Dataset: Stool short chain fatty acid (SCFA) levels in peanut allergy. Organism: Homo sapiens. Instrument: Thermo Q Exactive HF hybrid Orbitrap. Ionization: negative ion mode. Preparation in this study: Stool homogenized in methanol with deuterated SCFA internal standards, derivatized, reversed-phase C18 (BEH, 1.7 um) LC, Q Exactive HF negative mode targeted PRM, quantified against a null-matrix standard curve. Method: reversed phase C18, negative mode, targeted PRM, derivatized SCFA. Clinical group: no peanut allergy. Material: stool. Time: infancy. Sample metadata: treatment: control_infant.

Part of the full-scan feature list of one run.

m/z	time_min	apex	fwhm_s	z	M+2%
163.0271	5.72	2.2e4	4	-	-
172.0715	5.72	3.2e4	12	-	-
168.9886	5.73	1.9e4	2	-	-
198.9968	5.74	2.7e4	3	-	-
236.0676	5.74	4.3e4	11	-	-
371.9012	5.75	3.0e4	11	-	-
208.9338	5.75	2.3e4	2	-	-
320.8865	5.76	2.5e4	7	-	-
352.8539	5.76	2.5e4	4	-	-
362.8758	5.76	2.4e4	10	-	-
232.9349	5.76	2.1e4	2	-	-
171.9571	5.76	1.8e4	2	-	-
208.9335	5.77	2.8e4	2	-	-
197.0579	5.77	2.7e4	7	-	-
196.0835	5.77	2.5e4	4	-	-
233.0871	5.77	2.4e4	3	-	-
255.1100	5.77	2.2e4	4	-	-
271.1053	5.77	2.1e4	5	-	-
177.0663	5.77	2.1e4	2	-	-
180.9574	5.77	1.8e4	4	-	-
284.1002	5.78	3.1e4	1	-	-
245.1043	5.78	2.6e4	4	-	-
157.0246	5.78	2.4e4	3	-	-
322.1060	5.78	2.2e4	4	-	-
206.0930	5.78	2.2e4	4	-	-
244.1203	5.78	2.1e4	6	-	-
187.0812	5.78	2.1e4	2	-	-
249.1105	5.79	2.9e4	36	-	-
265.0846	5.79	2.9e4	6	-	-
191.0762	5.79	2.7e4	3	-	-
171.9331	5.79	2.4e4	4	-	-
259.0838	5.79	2.4e4	4	-	-
231.0526	5.79	2.2e4	4	-	-
160.0144	5.79	2.2e4	6	-	-
183.0769	5.79	2.0e4	3	-	-
218.0569	5.79	3.0e4	3	-	-
314.1374	5.79	3.0e4	15	-	-
290.1261	5.79	2.6e4	4	-	-
345.1319	5.79	2.4e4	3	-	-
225.0780	5.79	2.3e4	4	-	-
310.1161	5.79	2.3e4	3	-	-
321.1218	5.79	2.1e4	2	-	-
334.1273	5.79	2.0e4	3	-	-
227.0937	5.81	2.6e4	14	-	-
327.1213	5.81	2.5e4	5	-	-
258.0636	5.81	2.5e4	4	-	-
299.1009	5.81	2.3e4	3	-	-
268.0843	5.81	2.3e4	4	-	-
309.0955	5.81	2.2e4	3	-	-
268.0690	5.81	2.1e4	2	-	-
211.0623	5.81	3.3e4	5	-	-
187.0387	5.81	2.3e4	6	-	-
215.0780	5.82	2.3e4	2	-	-
202.1094	5.82	2.3e4	2	-	-
352.8539	5.82	2.1e4	4	-	-
235.9443	5.82	2.4e4	9	-	-
208.9329	5.82	2.4e4	4	-	-
186.9289	5.82	2.2e4	3	-	-
182.0928	5.83	2.2e4	3	-	-
217.0495	5.84	2.1e4	2	-	-
260.0901	5.85	3.5e4	30	-	-
231.0632	5.85	2.6e4	2	-	-
157.0246	5.86	2.6e4	1	-	-
205.9659	5.86	2.2e4	2	-	-
180.9229	5.86	3.3e4	9	-	-
187.9413	5.86	2.3e4	2	-	-
327.1326	5.87	4.3e4	11	-	-
254.0791	5.87	4.1e4	60	-	-
279.1103	5.87	3.9e4	7	-	-
346.1271	5.87	3.8e4	70	-	-
295.0951	5.87	3.8e4	36	-	-
279.1001	5.87	3.6e4	13	-	-
322.1061	5.87	3.6e4	3	-	-
218.0568	5.87	3.5e4	2	-	-
321.1219	5.87	3.4e4	3	-	-
326.1010	5.87	3.4e4	2	-	-
156.0308	5.87	3.3e4	5	-	-
297.1217	5.87	3.2e4	9	-	-
278.1260	5.87	3.2e4	2	-	-
337.1171	5.87	3.2e4	2	-	-
236.1152	5.87	3.2e4	12	-	-
358.1274	5.87	3.1e4	4	-	-
197.0466	5.87	3.1e4	6	-	-
333.1321	5.87	3.1e4	6	-	-
285.0745	5.87	3.0e4	3	-	-
245.1044	5.87	3.0e4	3	-	-
216.0624	5.87	2.9e4	9	-	-
329.1007	5.87	2.9e4	2	-	-
308.1268	5.87	2.9e4	5	-	-
321.1319	5.87	2.8e4	4	-	-
222.0783	5.87	2.8e4	10	-	-
279.1212	5.87	2.7e4	3	-	-
208.0624	5.87	2.7e4	3	-	-
228.0989	5.87	2.7e4	4	-	-
194.0759	5.87	3.7e4	30	-	-
321.0955	5.87	2.8e4	10	-	-
295.0530	5.87	2.8e4	6	-	-
180.9574	5.87	2.4e4	4	-	-
233.0871	5.87	2.5e4	3	-	-
199.0388	5.88	3.3e4	79	-	-
